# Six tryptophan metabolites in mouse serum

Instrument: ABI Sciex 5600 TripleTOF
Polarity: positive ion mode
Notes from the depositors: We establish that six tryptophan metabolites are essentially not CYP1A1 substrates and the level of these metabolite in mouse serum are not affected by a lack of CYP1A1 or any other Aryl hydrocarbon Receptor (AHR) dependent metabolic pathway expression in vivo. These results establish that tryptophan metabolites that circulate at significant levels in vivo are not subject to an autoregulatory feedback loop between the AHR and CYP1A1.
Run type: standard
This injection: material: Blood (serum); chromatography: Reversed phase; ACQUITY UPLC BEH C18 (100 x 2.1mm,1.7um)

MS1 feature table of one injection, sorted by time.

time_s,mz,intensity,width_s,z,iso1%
630,139.9872,1.4e2,24,-,-
630,307.1510,1.4e2,12,-,-
630,383.2069,1.2e2,29,-,-
630,148.9333,1.2e2,14,-,-
630,234.0991,1.1e2,33,-,-
632,437.2364,1.9e2,12,-,-
632,187.9238,8.4e1,12,-,-
634,236.1635,7.0e2,17,-,-
634,214.1809,3.0e2,17,-,-
634,274.1704,1.7e2,26,-,-
634,503.3200,1.3e2,19,-,-
634,347.1829,1.3e2,24,-,-
634,307.1880,1.2e2,21,-,-
634,209.1172,1.1e2,17,-,-
634,247.8926,1.1e2,29,-,-
634,536.1650,8.2e1,12,-,-
637,432.2732,1.8e2,33,-,-
637,287.1481,1.7e2,26,-,-
637,204.0970,1.2e2,36,-,-
637,167.9158,1.2e2,48,-,-
637,135.1163,7.3e1,29,-,-
639,527.2989,3.0e2,33,-,-
639,397.1861,2.9e2,21,-,-
639,335.2202,2.8e2,19,-,-
639,467.3229,2.7e2,31,-,-
639,547.3428,2.1e2,19,-,-
639,426.3088,1.9e2,26,-,-
639,171.9923,1.9e2,21,-,-
639,295.1523,1.4e2,48,-,-
639,108.9612,1.2e2,143,-,-
639,263.1613,1.1e2,76,-,-
639,129.0527,8.8e1,14,-,-
639,225.1109,8.6e1,12,-,-
639,294.8632,7.0e1,26,-,-
642,349.1886,2.0e2,38,-,-
642,337.2350,1.9e2,17,-,-
642,253.9096,1.3e2,26,-,-
642,265.1432,9.0e1,40,-,-
644,213.1459,1.1e3,10,-,-
644,393.2095,2.3e2,7,-,-
